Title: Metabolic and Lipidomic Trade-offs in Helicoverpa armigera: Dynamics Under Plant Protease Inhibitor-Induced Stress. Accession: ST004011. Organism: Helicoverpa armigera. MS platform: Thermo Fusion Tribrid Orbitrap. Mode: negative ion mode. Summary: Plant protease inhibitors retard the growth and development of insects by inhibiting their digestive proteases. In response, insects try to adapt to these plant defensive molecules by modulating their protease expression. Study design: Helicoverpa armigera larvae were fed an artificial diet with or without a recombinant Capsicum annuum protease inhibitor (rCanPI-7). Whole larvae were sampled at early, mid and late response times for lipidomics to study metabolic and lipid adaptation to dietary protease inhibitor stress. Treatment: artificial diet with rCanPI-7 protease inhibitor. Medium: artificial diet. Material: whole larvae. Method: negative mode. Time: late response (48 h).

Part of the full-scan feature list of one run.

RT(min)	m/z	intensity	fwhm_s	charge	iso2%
5.02	538.3338	3.6e4	12	1	-
5.02	353.1302	3.1e4	18	-	-
5.02	471.2427	3.0e4	20	1	-
5.02	462.8791	2.8e4	158	-	-
5.02	671.4176	2.0e4	12	-	-
5.02	343.1220	2.0e4	20	-	-
5.02	559.3428	1.8e4	20	1	-
5.02	325.1327	1.7e4	16	-	-
5.02	883.6314	1.5e4	12	-	-
5.02	735.3486	1.5e4	14	-	-
5.02	547.2983	1.5e4	12	-	-
5.02	299.2230	1.2e4	21	-	-
5.02	737.3465	1.1e4	14	-	-
5.02	775.3060	1.1e4	9	-	-
5.05	554.3285	1.1e5	12	1	-
5.05	439.2836	8.0e4	12	1	30
5.05	835.4650	5.4e4	14	1	15
5.05	509.3312	1.6e4	14	-	-
5.05	763.2042	1.6e4	14	-	-
5.05	691.3519	1.5e4	16	-	-
5.08	372.1247	7.9e4	20	1	-
5.08	378.3016	6.7e4	14	1	-
5.08	472.3648	5.1e4	16	1	-
5.08	328.1352	4.7e4	21	-	-
5.08	530.8667	2.9e4	159	-	-
5.08	662.3660	2.4e4	14	-	-
5.08	553.2709	1.9e4	16	1	-
5.08	227.2017	1.7e4	18	-	-
5.08	543.3463	1.3e4	20	-	-
5.08	466.3026	1.3e4	11	-	-
5.08	653.4279	1.2e4	11	-	-
5.08	285.2437	1.2e4	20	-	-
5.08	346.1010	1.1e4	16	-	-
5.11	607.4588	1.0e5	55	1	-
5.11	481.2999	2.9e4	14	-	-
5.11	328.1304	2.8e4	16	-	-
5.11	283.2644	2.1e4	23	-	-
5.11	639.4854	1.0e4	16	-	-
5.14	819.4697	7.4e4	12	1	14
5.14	370.2964	5.9e4	14	1	-
5.14	360.2676	4.3e4	16	1	35
5.14	833.4494	2.1e4	14	1	-
5.14	759.4709	1.4e4	12	1	-
5.17	356.1298	2.8e4	25	-	-
5.17	300.9023	1.3e4	73	-	-
5.17	629.4407	1.2e4	68	-	-
5.17	349.2420	1.2e4	11	-	-
5.20	506.3255	8.0e4	34	1	-
5.20	548.2974	5.3e4	16	1	-
5.20	616.2849	3.3e4	18	1	-
5.20	684.2725	2.7e4	16	1	-
5.20	819.4363	1.9e4	11	1	-
5.20	261.1345	1.5e4	368	-	-
5.20	817.4532	1.4e4	14	1	-
5.20	375.2673	1.2e4	21	-	-
5.22	640.3708	8.1e4	12	1	-
5.22	737.3583	3.8e4	12	1	-
5.22	662.3913	1.8e4	11	-	-
5.22	752.2603	1.6e4	20	-	-
5.22	705.2874	1.3e4	11	-	-
5.25	759.3557	3.2e4	14	1	-
5.25	352.2858	2.1e4	12	-	-
5.25	820.2478	1.3e4	18	-	-
5.25	603.4274	1.2e4	82	-	-
5.25	429.3011	1.2e4	11	-	-
5.25	1044.2749	1.0e4	18	-	-
5.31	426.3016	2.6e4	16	1	-
5.31	474.1926	2.3e4	16	-	-
5.31	469.9131	2.0e4	84	-	-
5.31	428.1872	1.8e4	14	-	-
5.31	412.1924	1.7e4	27	-	-
5.34	539.3526	4.9e4	14	1	-
5.34	602.3486	4.3e4	14	1	-
5.34	711.3060	1.1e4	12	-	-
5.34	542.1797	1.1e4	9	-	-
5.37	699.3359	9.1e4	14	1	9
5.37	508.3410	2.6e4	20	1	-
5.37	667.2654	2.3e4	12	1	-
5.37	521.3404	1.6e4	21	1	-
5.37	716.8410	1.1e4	44	-	-
5.37	588.3032	1.0e4	11	-	-
5.37	570.8370	1.0e4	52	-	-
5.40	504.8647	3.1e4	78	-	-
5.40	415.3220	1.1e4	21	-	-
5.43	576.8643	2.1e4	100	-	-
5.43	500.8531	2.0e4	37	-	-
5.43	398.1402	1.5e4	12	-	-
5.43	296.8903	1.3e4	50	-	-
5.46	523.2737	5.5e4	14	1	-
5.46	714.8444	3.8e4	45	-	-
5.46	353.1427	2.8e4	21	-	-
5.46	572.8523	2.6e4	82	-	-
5.46	640.8399	2.3e4	85	-	-
5.46	401.9255	2.1e4	50	-	-
5.46	580.8659	2.1e4	48	-	-
5.46	636.8284	1.6e4	36	-	-
5.46	285.2073	1.4e4	299	-	-
5.46	506.8616	1.2e4	20	-	-
5.46	582.3784	1.1e4	16	-	-
5.46	354.1507	1.0e4	9	-	-
